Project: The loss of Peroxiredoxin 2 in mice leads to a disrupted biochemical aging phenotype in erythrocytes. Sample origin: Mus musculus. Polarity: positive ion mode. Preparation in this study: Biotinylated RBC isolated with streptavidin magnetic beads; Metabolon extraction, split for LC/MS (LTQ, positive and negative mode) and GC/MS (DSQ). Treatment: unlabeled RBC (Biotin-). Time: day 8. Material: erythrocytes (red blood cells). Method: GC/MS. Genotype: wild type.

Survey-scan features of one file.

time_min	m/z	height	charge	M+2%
9.72	143.2	5.4e5	-	-
9.72	83.1	4.3e5	-	-
9.74	299.1	1.2e6	1	12
9.74	357.2	8.2e5	1	14
9.79	217.2	3.4e5	-	-
9.83	253.1	5.0e5	-	-
9.84	155.1	7.7e5	-	-
9.84	147.2	6.2e5	-	-
9.84	75.2	3.7e5	-	-
9.84	73.1	1.7e6	-	-
9.84	156.1	1.3e6	1	7
9.84	75.0	4.8e5	1	-
9.84	74.1	3.6e5	-	-
10.02	299.2	8.9e5	-	-
10.02	299.1	1.1e6	-	-
10.02	357.2	9.8e5	1	13
10.02	315.1	3.6e5	1	12
10.02	146.0	3.5e5	-	-
10.03	218.1	2.1e7	1	9
10.03	73.0	2.1e7	1	9
10.03	226.1	8.7e6	1	-
10.03	147.1	3.9e6	1	8
10.03	228.1	3.0e6	1	5
10.03	225.3	1.5e6	-	-
10.03	300.2	1.1e6	-	-
10.03	71.8	9.8e5	-	-
10.03	125.0	8.3e5	-	-
10.03	211.1	7.0e5	1	27
10.03	224.4	6.4e5	-	-
10.03	133.1	6.3e5	-	-
10.03	59.1	6.0e5	-	-
10.03	215.8	5.2e5	-	-
10.03	101.1	4.9e5	-	-
10.03	301.2	4.6e5	-	-
10.03	302.1	4.5e5	1	6
10.03	214.9	3.4e5	-	-
10.03	145.2	3.4e5	-	-
10.03	100.1	2.4e6	-	-
10.03	217.2	1.9e6	-	-
10.03	72.2	1.5e6	-	-
10.03	130.0	4.9e5	-	-
10.03	132.1	4.8e5	-	-
10.03	131.1	4.5e5	-	-
10.03	103.0	4.4e5	-	-
10.11	257.2	4.7e5	1	14
10.11	72.3	3.7e5	-	-
10.12	73.0	1.9e6	1	-
10.12	142.2	1.1e6	1	11
10.12	174.2	6.4e5	1	11
10.51	73.0	1.6e6	-	-
10.51	147.1	5.3e5	1	13
10.60	246.3	6.8e5	1	-
10.60	57.1	4.0e5	1	-
10.61	92.1	3.6e6	1	1
10.61	91.1	2.9e6	-	-
10.72	154.2	5.0e5	-	-
10.73	174.1	4.1e6	1	7
10.73	317.2	3.3e6	1	14
10.73	156.2	1.9e6	1	4
10.73	230.2	1.2e6	1	6
10.73	155.3	4.9e5	-	-
10.73	173.2	4.9e5	-	-
10.73	228.2	4.3e5	-	-
10.73	59.1	4.1e5	-	-
10.73	86.1	3.7e5	-	-
10.73	73.0	6.3e6	1	8
10.73	128.1	1.3e6	-	-
10.73	147.1	9.7e5	1	10
10.73	100.1	5.2e5	-	-
10.73	130.1	5.1e5	-	-
10.73	200.3	3.9e5	-	-
10.73	72.1	3.6e5	-	-
11.15	73.1	4.9e5	-	-
11.35	117.0	2.4e6	1	7
11.35	313.3	2.4e6	1	6
11.35	131.0	3.6e5	-	-
11.36	73.0	3.1e6	-	-
11.36	75.0	2.1e6	1	8
11.36	129.0	1.0e6	-	-
11.36	132.1	8.5e5	-	-
11.36	145.1	7.7e5	-	-
11.36	55.1	6.6e5	-	-
11.36	116.2	6.0e5	-	-
11.36	74.1	4.3e5	-	-
11.36	72.3	4.0e5	-	-
11.54	191.2	4.0e5	-	-
11.54	73.0	1.2e6	1	-
11.54	305.2	1.0e6	1	18
11.54	217.2	8.7e5	-	-
11.54	147.1	7.0e5	1	10
11.54	318.2	4.3e5	-	-
11.62	92.1	4.6e6	1	-
11.62	91.1	4.1e6	-	-
11.62	274.3	9.8e5	1	5
11.62	57.1	5.7e5	1	-
11.62	105.2	4.1e5	-	-
11.62	55.1	4.0e5	-	-
11.62	133.1	3.9e5	-	-
11.62	104.1	3.2e5	-	-
11.92	299.1	1.7e6	1	9
